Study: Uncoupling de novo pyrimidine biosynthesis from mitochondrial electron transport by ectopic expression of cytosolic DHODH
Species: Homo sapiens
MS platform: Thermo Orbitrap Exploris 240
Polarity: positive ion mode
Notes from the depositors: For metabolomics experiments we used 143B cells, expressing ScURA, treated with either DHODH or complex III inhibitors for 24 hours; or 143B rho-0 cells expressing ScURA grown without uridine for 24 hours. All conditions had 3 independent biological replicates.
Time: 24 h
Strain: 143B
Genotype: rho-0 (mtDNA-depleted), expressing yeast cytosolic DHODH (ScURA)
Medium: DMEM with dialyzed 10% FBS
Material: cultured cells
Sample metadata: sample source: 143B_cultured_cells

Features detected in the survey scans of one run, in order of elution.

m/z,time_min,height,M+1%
151.096,3.65,4.4e5,-
384.177,3.65,2.8e5,-
207.113,3.65,1.5e5,-
246.145,3.65,1.2e5,-
244.064,3.65,1.0e5,-
387.085,3.65,9.9e4,-
365.105,3.65,9.1e4,-
121.078,3.65,7.2e4,-
432.281,3.65,6.7e4,-
167.083,3.67,3.6e5,14
404.185,3.67,7.3e4,-
107.967,3.69,1.7e5,-
446.219,3.69,8.2e4,-
166.091,3.70,7.2e5,-
195.123,3.70,6.0e5,-
120.083,3.70,1.6e5,-
120.084,3.70,9.7e4,-
161.092,3.70,9.3e4,-
281.140,3.70,7.8e4,-
236.164,3.73,2.0e5,-
344.089,3.73,1.4e5,-
299.168,3.75,1.7e5,-
322.107,3.75,1.5e5,-
114.091,3.76,7.1e5,-
157.097,3.76,8.4e4,-
86.096,3.78,8.1e5,-
258.991,3.78,1.1e5,-
298.165,3.79,1.1e6,-
174.128,3.79,6.5e4,-
197.090,3.81,2.7e5,-
199.108,3.81,1.1e5,-
114.055,3.81,7.9e4,-
239.106,3.83,5.6e5,-
261.088,3.83,2.4e5,-
222.149,3.83,2.4e5,-
342.202,3.83,6.6e4,-
337.197,3.84,1.9e5,-
218.122,3.84,7.3e4,-
187.108,3.86,1.0e6,9
331.002,3.86,7.7e4,-
263.124,3.89,1.4e5,-
320.147,3.89,8.4e4,-
152.071,3.89,7.0e4,-
325.038,3.92,2.2e5,-
221.113,3.93,8.5e4,-
144.102,3.93,8.0e4,-
190.107,3.97,8.7e5,-
217.118,3.97,6.3e5,-
322.161,3.97,2.0e5,-
219.090,3.97,8.1e4,-
198.087,3.97,7.5e4,-
215.103,3.98,7.8e5,10
269.150,3.98,4.7e5,-
303.056,3.98,3.2e5,16
128.071,4.00,1.2e5,-
310.176,4.01,8.2e4,-
103.087,4.03,7.7e5,-
202.071,4.03,5.5e5,12
174.014,4.03,4.8e5,-
98.071,4.03,3.3e5,-
101.071,4.03,2.3e5,-
84.044,4.03,1.7e5,-
129.102,4.03,1.2e5,-
284.161,4.03,7.0e4,-
184.060,4.04,9.6e5,-
452.167,4.04,3.1e5,18
385.102,4.04,2.0e5,19
270.153,4.04,7.2e4,-
459.170,4.06,4.5e5,27
213.094,4.06,8.1e4,-
454.081,4.06,6.3e4,-
257.053,4.07,8.6e5,-
195.123,4.07,5.9e5,-
112.051,4.07,9.9e4,-
327.166,4.07,8.0e4,-
242.077,4.07,6.3e4,-
164.092,4.09,5.5e5,-
350.192,4.09,4.7e5,-
201.087,4.09,3.9e5,-
146.081,4.09,2.2e5,-
191.103,4.09,9.5e4,-
259.052,4.09,7.0e4,-
184.060,4.10,1.0e6,10
132.097,4.10,1.8e5,-
200.237,4.10,1.3e5,-
186.965,4.10,6.6e4,-
190.107,4.12,9.6e5,-
132.098,4.12,5.2e5,-
263.061,4.12,3.3e5,-
132.096,4.12,1.3e5,-
219.092,4.12,1.0e5,-
132.122,4.12,9.9e4,-
684.203,4.12,9.1e4,46
315.153,4.14,2.2e5,15
504.259,4.14,1.1e5,-
240.144,4.14,1.0e5,-
226.926,4.14,9.4e4,-
158.154,4.14,8.9e4,-
258.057,4.14,7.9e4,-
154.086,4.14,7.2e4,-
474.149,4.15,9.5e4,-
414.086,4.15,7.7e4,-
193.134,4.15,6.6e4,-
165.095,4.15,6.4e4,-
130.159,4.17,7.3e5,-
132.105,4.17,6.4e5,-
195.123,4.17,6.0e5,-
334.223,4.17,1.2e5,-
132.099,4.18,6.2e5,-
249.108,4.18,1.6e5,-
220.095,4.18,1.2e5,-
444.271,4.18,7.8e4,-
471.207,4.18,6.6e4,-
241.180,4.18,6.4e4,-
692.559,4.18,6.4e4,-
173.128,4.20,1.8e5,-
806.570,4.20,8.2e4,47
212.088,4.20,7.9e4,-
319.116,4.20,7.4e4,-
84.044,4.23,1.4e5,-
211.069,4.24,2.4e5,-
227.079,4.24,6.4e4,-
190.107,4.26,8.6e5,-
313.212,4.26,1.7e5,-
205.126,4.26,1.5e5,-
267.109,4.26,1.4e5,-
102.091,4.26,8.6e4,-
225.085,4.26,7.5e4,-
270.075,4.26,7.2e4,-
116.071,4.28,1.3e5,-
189.123,4.29,7.1e5,9
189.087,4.31,7.1e5,-
211.105,4.31,4.6e5,11
212.090,4.31,1.1e5,-
283.165,4.31,1.0e5,-
98.071,4.32,6.7e5,-
103.087,4.32,5.9e5,-
101.071,4.32,1.8e5,-
141.066,4.32,1.0e5,-
300.121,4.32,8.7e4,-
115.087,4.32,8.0e4,-
250.129,4.34,1.4e5,-
172.060,4.35,1.4e5,-
154.086,4.35,9.8e4,-
190.090,4.35,6.4e4,-
311.197,4.37,1.1e6,18
85.076,4.38,1.0e6,-
189.087,4.40,8.4e5,-
213.123,4.40,2.4e5,-
184.064,4.40,8.5e4,-
122.081,4.40,6.4e4,-
98.071,4.42,6.2e5,-
211.069,4.42,2.9e5,-
280.139,4.42,6.9e4,-
192.024,4.43,1.1e5,-
323.181,4.43,7.2e4,-
189.087,4.45,7.3e5,-
127.073,4.46,7.4e5,-
165.087,4.48,1.7e5,-
212.089,4.48,1.1e5,-
221.113,4.48,7.7e4,-
118.086,4.49,9.8e5,6
132.096,4.51,1.2e5,-
382.058,4.51,1.1e5,-
343.190,4.51,9.5e4,-
514.312,4.51,9.1e4,-
370.234,4.52,8.3e5,22
768.590,4.52,9.0e4,-
279.159,4.52,7.0e4,-
341.098,4.52,6.5e4,-
170.970,4.54,2.3e5,-
387.154,4.54,8.1e4,-
522.379,4.54,7.8e4,-
734.570,4.56,9.4e4,-
154.086,4.56,6.4e4,-
117.139,4.57,7.0e5,8
69.070,4.57,3.2e5,-
209.092,4.57,2.8e5,13
86.099,4.57,1.0e5,-
192.065,4.57,9.8e4,-
329.142,4.57,6.5e4,-
72.081,4.59,3.2e5,-
205.082,4.59,9.2e4,-
246.108,4.59,7.7e4,-
132.099,4.60,7.3e5,-
134.106,4.60,3.5e5,-
166.107,4.60,2.0e5,-
202.144,4.60,1.3e5,-
132.122,4.60,9.2e4,-
176.066,4.62,2.9e5,-
389.203,4.62,2.0e5,-
240.143,4.62,1.3e5,-
273.106,4.62,9.2e4,-
185.048,4.62,8.2e4,-
212.101,4.62,8.1e4,-
127.087,4.62,6.9e4,-
132.105,4.63,4.8e5,-
227.064,4.63,1.3e5,-
132.099,4.65,5.6e5,-
425.301,4.65,9.7e4,-
